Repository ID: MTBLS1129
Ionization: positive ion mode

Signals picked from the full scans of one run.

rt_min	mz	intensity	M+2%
7.24	282.140	6.8e3	-
7.25	733.401	1.1e4	-
7.25	379.283	1.6e4	-
7.25	273.663	6.4e3	-
7.25	209.119	5.6e3	-
7.26	401.265	1.2e4	-
7.26	274.673	1.0e4	-
7.26	282.635	1.5e4	-
7.26	445.120	9.4e3	-
7.27	485.112	4.3e4	23
7.27	341.304	2.0e4	-
7.27	429.088	4.8e3	29
7.27	548.295	3.7e4	-
7.27	104.106	1.6e4	-
7.28	564.262	1.3e4	-
7.28	317.177	1.5e4	-
7.28	142.977	7.3e3	-
7.28	496.339	6.9e3	-
7.29	335.152	9.2e3	-
7.29	538.384	5.9e3	-
7.30	197.172	1.6e4	-
7.30	751.410	1.2e4	12
7.31	340.392	1.1e4	-
7.31	450.301	5.0e3	-
7.31	514.325	2.5e4	-
7.31	265.650	7.3e3	-
7.31	492.572	7.0e3	-
7.33	337.274	5.7e4	-
7.33	197.120	4.5e4	-
7.33	439.235	3.2e4	-
7.33	355.285	2.8e4	-
7.33	319.193	8.6e3	-
7.33	206.107	6.5e3	-
7.33	423.257	6.2e3	-
7.33	456.225	5.7e3	-
7.33	245.227	2.8e4	-
7.33	189.130	6.8e3	-
7.34	536.408	1.2e4	-
7.35	650.438	8.1e3	-
7.36	326.305	1.0e4	-
7.37	344.261	9.8e3	-
7.37	142.977	7.4e3	-
7.37	229.139	5.5e3	-
7.38	185.117	6.4e3	-
7.39	361.234	1.6e4	-
7.39	184.985	9.4e3	-
7.39	217.104	8.3e3	-
7.39	437.194	5.0e3	-
7.40	493.320	1.9e4	-
7.40	143.959	7.2e3	-
7.40	261.130	6.4e3	-
7.40	496.340	1.4e4	-
7.40	751.395	5.0e3	-
7.40	472.361	4.8e3	-
7.41	735.415	2.4e4	11
7.41	496.334	1.4e4	-
7.41	428.335	6.1e3	-
7.41	337.104	4.9e3	-
7.42	493.336	2.4e4	-
7.42	514.326	1.4e4	-
7.42	494.355	7.4e3	-
7.43	538.385	1.8e4	-
7.43	308.190	4.8e3	-
7.44	560.371	6.7e3	-
7.44	427.302	6.1e3	-
7.45	735.395	7.0e3	-
7.45	536.411	6.5e3	-
7.46	351.217	2.8e4	-
7.46	717.420	6.0e3	-
7.46	727.563	5.2e3	-
7.46	518.359	2.7e4	8
7.46	808.581	1.9e4	-
7.46	329.577	1.8e4	-
7.46	293.225	1.6e4	-
7.46	383.165	1.2e4	-
7.46	435.181	8.6e3	-
7.46	717.411	6.5e3	-
7.46	259.170	6.1e3	-
7.46	247.167	5.6e3	-
7.46	389.172	5.5e3	-
7.46	427.307	5.3e3	-
7.46	540.346	5.1e3	-
7.47	259.166	5.6e3	-
7.47	115.053	4.8e3	-
7.48	480.344	1.9e4	-
7.48	305.248	2.0e4	-
7.48	229.139	6.0e3	-
7.49	562.421	7.8e3	-
7.49	679.415	6.6e3	-
7.50	185.114	6.6e3	-
7.51	332.333	1.3e4	-
7.51	151.034	8.9e3	-
7.51	241.885	8.4e3	-
7.51	362.904	8.1e3	-
7.51	310.310	7.7e3	-
7.51	77.038	5.4e3	-
7.51	280.095	5.2e3	-
7.51	256.263	1.9e4	-
7.51	343.286	6.6e3	-
7.51	428.333	5.7e3	-
